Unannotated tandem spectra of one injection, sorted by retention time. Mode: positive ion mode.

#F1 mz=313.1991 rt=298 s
TALL [above 30% of base peak]: 313.1979 | MEDIUM [10-30%]: 156.0781 | SHORT [below 10%]: 271.1526

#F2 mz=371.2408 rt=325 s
TALL [above 30% of base peak]: 371.2406 | MEDIUM [10-30%]: 329.1951 | SHORT [below 10%]: 267.4869,276.4828,279.4827,285.4915,288.4839,297.4878,308.4885,317.4951,327.4943,330.1970

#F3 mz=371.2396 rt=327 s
TALL [above 30% of base peak]: 371.2404 | MEDIUM [10-30%]: 329.1953 | SHORT [below 10%]: 219.1768,247.9352,297.9892,330.1971,331.1999

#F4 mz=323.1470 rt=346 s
TALL [above 30% of base peak]: 209.1506,323.1469 | MEDIUM [10-30%]: 251.1259 | SHORT [below 10%]: 123.1182,210.1494,252.1284,321.2815

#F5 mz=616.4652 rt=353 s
TALL [above 30% of base peak]: 477.9873,540.0024,558.0155 | MEDIUM [10-30%]: 117.0900,175.1340,289.9438,351.9603,393.9720,413.9792,415.9762,455.9867,475.9967 | SHORT [below 10%]: 131.0716,233.1777,331.9531,353.9623,395.9643,602.0142

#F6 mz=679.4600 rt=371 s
TALL [above 30% of base peak]: 679.4591 | MEDIUM [10-30%]: 184.0722 | SHORT [below 10%]: 117.0917,185.0813,622.0278

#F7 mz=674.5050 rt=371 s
TALL [above 30% of base peak]: 117.0906,175.1325,184.0725 | MEDIUM [10-30%]: 131.0728,233.1750

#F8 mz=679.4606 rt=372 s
TALL [above 30% of base peak]: 679.4603 | MEDIUM [10-30%]: 184.0744 | SHORT [below 10%]: 117.0903

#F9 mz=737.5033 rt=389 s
TALL [above 30% of base peak]: 737.5016 | SHORT [below 10%]: 164.0074,184.0704,265.2466,304.2628,306.2778,313.2764,337.2762,575.5099,576.4983,597.4869,598.4864,599.5058,600.5065,601.5225,695.4894

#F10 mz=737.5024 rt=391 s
TALL [above 30% of base peak]: 737.5026 | SHORT [below 10%]: 120.9590,146.0000,164.0091,184.0742,263.2396,304.2664,306.2836,575.5054,597.4918,598.4916,599.5009,601.5123,695.4628

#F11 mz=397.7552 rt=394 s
TALL [above 30% of base peak]: 337.2063 | MEDIUM [10-30%]: 86.0974,124.9969,163.0155,311.1885,329.2000,338.2057,355.2139,379.3170,380.3265 | SHORT [below 10%]: 115.9596,180.9554,184.0738,216.9803,293.1814,311.1432,319.1852,320.1982

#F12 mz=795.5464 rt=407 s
TALL [above 30% of base peak]: 795.5465 | SHORT [below 10%]: 117.0938,184.0752,651.5396,754.4695

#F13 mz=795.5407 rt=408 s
TALL [above 30% of base peak]: 795.5454 | SHORT [below 10%]: 184.0731,711.4349,754.4634

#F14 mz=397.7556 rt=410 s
TALL [above 30% of base peak]: 337.2049 | MEDIUM [10-30%]: 124.9995,163.0150,311.1912,319.1925,329.2000,338.2086,355.2161,379.3148 | SHORT [below 10%]: 86.0944,181.0255,184.0719,216.9774,293.1777,312.1948,339.2121,356.2235,380.3156

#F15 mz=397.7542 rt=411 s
TALL [above 30% of base peak]: 337.2057 | MEDIUM [10-30%]: 86.0965,163.0152,184.0726,311.1893,319.1951,329.1964,338.2085,355.2174,379.3168 | SHORT [below 10%]: 95.0882,124.9986,154.9411,181.0257,228.9753,293.1791,337.1471,339.2131

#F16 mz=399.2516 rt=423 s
TALL [above 30% of base peak]: 337.2069 | MEDIUM [10-30%]: 86.0961,125.0010,163.0150,311.1898,319.1949,329.2038,338.2096,355.2167 | SHORT [below 10%]: 136.9309,181.0272,184.0748,198.9660,199.0714,216.9798,283.2659,293.1786,339.2063

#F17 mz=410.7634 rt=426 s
TALL [above 30% of base peak]: 337.2054 | MEDIUM [10-30%]: 86.0973,163.0153,319.1957,338.2084,355.2149 | SHORT [below 10%]: 124.9999,184.0731,198.9696,216.9798,337.1440,356.2192

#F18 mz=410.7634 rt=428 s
TALL [above 30% of base peak]: 337.2051 | MEDIUM [10-30%]: 86.0963,124.9994,163.0150,319.1946,338.2054,355.2177 | SHORT [below 10%]: 184.0751,198.9668,216.9784,320.2051,339.2160,341.1866,356.2186,357.2282

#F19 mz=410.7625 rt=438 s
TALL [above 30% of base peak]: 337.2052 | MEDIUM [10-30%]: 163.0149,319.1948,338.2081,355.2147 | SHORT [below 10%]: 86.0962,125.0003,162.9449,180.9568,184.0723,198.9671,216.9785,258.0407,264.2729,320.1985,356.2167,371.2621,371.7668

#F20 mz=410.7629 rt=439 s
TALL [above 30% of base peak]: 337.2049 | MEDIUM [10-30%]: 124.9999,163.0140,319.1935,338.2072,355.2117 | SHORT [below 10%]: 86.0961,180.9571,181.0228,184.0730,198.9687,216.9765,258.0433,264.2706,320.1997,337.1613,339.2094,371.2638

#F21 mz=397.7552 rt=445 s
TALL [above 30% of base peak]: 337.2038 | MEDIUM [10-30%]: 86.0954,125.0014,163.0151,181.0277,184.0733,311.1895,319.1956,329.2000,338.2094,355.2153 | SHORT [below 10%]: 109.1015,154.9423,180.9575,198.9684,293.1805,311.1584,312.1942

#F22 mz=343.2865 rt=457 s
TALL [above 30% of base peak]: 184.0731,264.2694 | MEDIUM [10-30%]: 86.0960,124.9992,265.2714,341.2686 | SHORT [below 10%]: 87.1019,98.9845,185.0741

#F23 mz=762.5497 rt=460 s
TALL [above 30% of base peak]: 184.0731,625.5193 | MEDIUM [10-30%]: 185.0757,186.0772,457.2363,502.3287,623.5038,626.5250 | SHORT [below 10%]: 86.0967,164.0078,542.4876,621.9313,624.5058,666.4833,725.5522,759.5672,760.4857,762.5516

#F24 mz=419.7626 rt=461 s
TALL [above 30% of base peak]: 184.0734,367.1955 | MEDIUM [10-30%]: 125.0015,163.0160,368.1953 | SHORT [below 10%]: 331.2186,385.2034

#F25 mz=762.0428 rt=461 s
TALL [above 30% of base peak]: 184.0733 | MEDIUM [10-30%]: 185.0763,625.5205 | SHORT [below 10%]: 86.0959,124.9981,186.0770,239.2410,457.2318,502.3270,623.5043,624.5057,626.5261,666.4849,725.5625,758.5642,759.5649,760.4794,762.0427

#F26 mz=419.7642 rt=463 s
TALL [above 30% of base peak]: 367.1947 | MEDIUM [10-30%]: 86.0952,124.9996,163.0151,184.0737,368.1992,385.2031 | SHORT [below 10%]: 142.9989,180.9570,227.0591,331.2146,334.1745,335.1704

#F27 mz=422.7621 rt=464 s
TALL [above 30% of base peak]: 367.1942 | MEDIUM [10-30%]: 86.0958,163.0161,184.0732,368.1976 | SHORT [below 10%]: 109.1033,123.0113,124.9981,174.9903,181.0281,215.0589,255.0888,331.2194,369.2020,385.2030,386.2079,419.2596,420.2563

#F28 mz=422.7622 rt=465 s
TALL [above 30% of base peak]: 367.1945 | MEDIUM [10-30%]: 86.0962,124.9989,163.0150,184.0740,368.1966,419.2551 | SHORT [below 10%]: 102.0915,165.0245,181.0278,185.0787,237.0827,331.2149,369.2016,371.1866,385.2033,386.2093,420.2595

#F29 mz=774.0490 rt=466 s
TALL [above 30% of base peak]: 146.9812,184.0734 | MEDIUM [10-30%]: 157.1228,573.4893,595.4734,719.4672 | SHORT [below 10%]: 99.0791,115.0730,185.0788,462.2324,478.3264,550.3347,596.4785,601.5179,623.5045,720.4650,725.5596,774.0431

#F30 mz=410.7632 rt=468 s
TALL [above 30% of base peak]: 337.2060 | MEDIUM [10-30%]: 86.0965,124.9995,163.0154,216.9775,319.1930,338.2069,355.2167,362.2653,371.2635 | SHORT [below 10%]: 180.9570,184.0746,198.9676,258.0453,264.2688,371.7636,380.2722,380.7686

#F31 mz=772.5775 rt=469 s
TALL [above 30% of base peak]: 184.0728 | MEDIUM [10-30%]: 146.9823,157.1219,185.0769,478.3284,550.3286 | SHORT [below 10%]: 86.0960,99.0815,283.2596,502.3235,520.5054,521.2679,542.4930,573.4894,595.4766,601.5192,628.5349,635.5435

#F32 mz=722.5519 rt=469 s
TALL [above 30% of base peak]: 184.0737,542.4913,666.4850 | MEDIUM [10-30%]: 146.9811,543.4933,667.4877 | SHORT [below 10%]: 86.0946,185.0759,304.2634,502.5000,520.5099,521.5119,576.5131,577.5146,578.5125,668.4929,693.0069,722.5477

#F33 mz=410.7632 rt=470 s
TALL [above 30% of base peak]: 337.2053 | MEDIUM [10-30%]: 86.0969,124.9987,163.0154,216.9774,264.2682,319.1955,338.2078,355.2188,371.2629 | SHORT [below 10%]: 180.9568,184.0743,198.9677,356.2225,362.2613,362.7635,371.7713,380.2725

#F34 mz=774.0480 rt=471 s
TALL [above 30% of base peak]: 146.9824,184.0733,595.4684,719.4676 | MEDIUM [10-30%]: 86.0978,478.3241,573.4949,623.5109,774.0476 | SHORT [below 10%]: 185.0767,462.7991,502.3292,520.5055,550.3306,635.5314,666.4795,720.4640,725.5531

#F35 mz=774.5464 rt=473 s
TALL [above 30% of base peak]: 146.9825,184.0729,595.4696,719.4628 | MEDIUM [10-30%]: 86.0966,478.3327,573.4873,596.4739,774.5490 | SHORT [below 10%]: 185.0740,462.8020,520.5093,542.4884,550.3216,645.4813,666.4814,720.4674,725.5546

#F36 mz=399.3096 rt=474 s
TALL [above 30% of base peak]: 399.3076 | MEDIUM [10-30%]: 184.0728,317.1786,335.1936,337.2074 | SHORT [below 10%]: 86.0966,124.9998,163.0128,166.0614,264.2667,311.1868,311.2918,331.2105

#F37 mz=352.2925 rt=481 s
TALL [above 30% of base peak]: 184.0728,264.2695 | MEDIUM [10-30%]: 124.9986,265.2727 | SHORT [below 10%]: 86.0970,185.0769,256.2646

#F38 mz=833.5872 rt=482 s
TALL [above 30% of base peak]: 184.0733 | SHORT [below 10%]: 146.9821,185.0763,646.4919,647.4923,770.4879,771.4847,829.5552,830.5568,833.5898

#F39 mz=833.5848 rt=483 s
TALL [above 30% of base peak]: 184.0732 | SHORT [below 10%]: 146.9815,185.0757,646.4896,647.4932,770.4801,771.4842,829.5568,830.5591,831.5614,833.5900

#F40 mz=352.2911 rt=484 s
TALL [above 30% of base peak]: 184.0733,264.2686 | MEDIUM [10-30%]: 86.0961,124.9998 | SHORT [below 10%]: 82.0659,185.0769,256.2681,265.2723,266.2780

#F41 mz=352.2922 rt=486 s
TALL [above 30% of base peak]: 184.0734,264.2683 | MEDIUM [10-30%]: 124.9996 | SHORT [below 10%]: 82.0646,86.0972,96.0804,98.9822,185.0766,256.2636,265.2722

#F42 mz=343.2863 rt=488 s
TALL [above 30% of base peak]: 184.0732,264.2695 | MEDIUM [10-30%]: 125.0000 | SHORT [below 10%]: 82.0667,86.0964,98.9853,185.0769,256.2613,265.2721

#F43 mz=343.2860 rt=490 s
TALL [above 30% of base peak]: 184.0730,264.2690 | MEDIUM [10-30%]: 86.0959,125.0002 | SHORT [below 10%]: 185.0781,256.2611,265.2712

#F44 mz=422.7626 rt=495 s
TALL [above 30% of base peak]: 367.1949 | MEDIUM [10-30%]: 86.0973,125.0005,163.0161,184.0732,368.2010 | SHORT [below 10%]: 169.0223,181.0241,216.9792,331.2133,369.2007,371.1918,385.2048,419.2579

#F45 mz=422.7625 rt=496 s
TALL [above 30% of base peak]: 367.1941,368.1959 | MEDIUM [10-30%]: 86.0964,124.9990,163.0142,184.0743,419.2547 | SHORT [below 10%]: 283.2609,313.2035,331.2141,367.1319,369.1977,385.2095

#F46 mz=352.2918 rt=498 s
TALL [above 30% of base peak]: 184.0732,264.2689 | MEDIUM [10-30%]: 86.0958,124.9993,265.2719 | SHORT [below 10%]: 82.0637,185.0734,256.2667

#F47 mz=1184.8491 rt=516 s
TALL [above 30% of base peak]: 184.0727,782.5711,804.5533 | MEDIUM [10-30%]: 621.4853,745.4741,783.5704,805.5568 | SHORT [below 10%]: 86.0957,146.9819,185.0771,622.4882,746.4833,754.5368,755.5431,784.5779,806.5630,828.5469,830.5630

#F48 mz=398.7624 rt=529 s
TALL [above 30% of base peak]: 337.2065 | MEDIUM [10-30%]: 86.0954,184.0749,319.1945,331.2177,338.2087,339.2163,355.2161 | SHORT [below 10%]: 83.0835,124.9984,163.0149,198.9680,313.2007,320.1996

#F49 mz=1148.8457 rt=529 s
TALL [above 30% of base peak]: 184.0732,758.5691,780.5522 | MEDIUM [10-30%]: 721.4781,759.5714,781.5555 | SHORT [below 10%]: 86.0959,146.9817,185.0769,575.5034,597.4859,598.4894,722.4803,760.5756,782.5593,783.5616

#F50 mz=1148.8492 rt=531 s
TALL [above 30% of base peak]: 184.0732,758.5693,780.5516 | MEDIUM [10-30%]: 721.4803,759.5727,781.5538 | SHORT [below 10%]: 86.0962,146.9818,185.0771,575.5055,597.4870,598.4916,722.4833,760.5767,782.5601

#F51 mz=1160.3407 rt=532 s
TALL [above 30% of base peak]: 184.0732,780.5531,781.5553 | MEDIUM [10-30%]: 146.9813,597.4875,721.4802,758.5717,782.5641 | SHORT [below 10%]: 86.0970,185.0766,502.3311,575.5051,598.4932,722.4809,759.5754,783.5699,804.5513,805.5593

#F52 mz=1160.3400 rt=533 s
TALL [above 30% of base peak]: 184.0732,780.5516,781.5576 | MEDIUM [10-30%]: 146.9813,597.4861,721.4777,722.4846,758.5711,782.5591,804.5522 | SHORT [below 10%]: 185.0771,502.3328,575.5037,598.4891,745.4775,759.5735,783.5726,805.5572

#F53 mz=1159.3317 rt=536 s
TALL [above 30% of base peak]: 184.0734,780.5521,781.5547 | MEDIUM [10-30%]: 146.9826,597.4840,721.4777,722.4808,758.5720,759.5750,782.5643,804.5524 | SHORT [below 10%]: 502.3316,575.5081,598.4926,745.4776,783.5698,805.5563,1156.8292

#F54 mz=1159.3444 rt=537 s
TALL [above 30% of base peak]: 184.0734,780.5516,781.5551 | MEDIUM [10-30%]: 146.9814,597.4848,721.4786,722.4778,758.5712,759.5740,782.5629,804.5516 | SHORT [below 10%]: 185.0766,478.3265,502.3297,575.5046,598.4891,783.5670,805.5523

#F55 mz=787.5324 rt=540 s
TALL [above 30% of base peak]: 184.0734 | MEDIUM [10-30%]: 185.0764,502.3289 | SHORT [below 10%]: 86.0964,125.0002,186.0777,478.3315,479.3334,496.2356,503.3314,575.5032,783.5717,784.5753

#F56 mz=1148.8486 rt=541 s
TALL [above 30% of base peak]: 184.0735,758.5707,780.5522 | MEDIUM [10-30%]: 721.4780,759.5740,781.5576 | SHORT [below 10%]: 86.0957,146.9818,185.0764,575.5041,597.4847,598.4899,722.4827,760.5767,782.5588

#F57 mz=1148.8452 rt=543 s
TALL [above 30% of base peak]: 184.0734,758.5708,780.5531 | MEDIUM [10-30%]: 721.4803,759.5735,781.5553 | SHORT [below 10%]: 86.0965,146.9820,185.0765,575.5040,597.4846,598.4908,722.4827,760.5773,782.5588

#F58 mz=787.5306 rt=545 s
TALL [above 30% of base peak]: 184.0732 | MEDIUM [10-30%]: 185.0760,478.3293,502.3304 | SHORT [below 10%]: 86.0964,124.9995,186.0786,479.3341,496.2325,503.3326,575.5048,783.5691,784.5741

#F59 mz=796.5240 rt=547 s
TALL [above 30% of base peak]: 184.0739 | MEDIUM [10-30%]: 162.9561,737.4584,738.4576,796.5298 | SHORT [below 10%]: 185.0780,186.0777,220.0356,283.2663,311.2958,457.2304,478.3305,502.3273,526.3318,575.5065,739.4607,780.5527,793.5916

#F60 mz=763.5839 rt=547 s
TALL [above 30% of base peak]: 184.0733 | MEDIUM [10-30%]: 185.0765,186.0776,760.5767 | SHORT [below 10%]: 124.9995,761.5785

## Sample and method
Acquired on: maXis
Run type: blank
Method: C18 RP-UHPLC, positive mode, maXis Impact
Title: FOOD Project - Plate 1
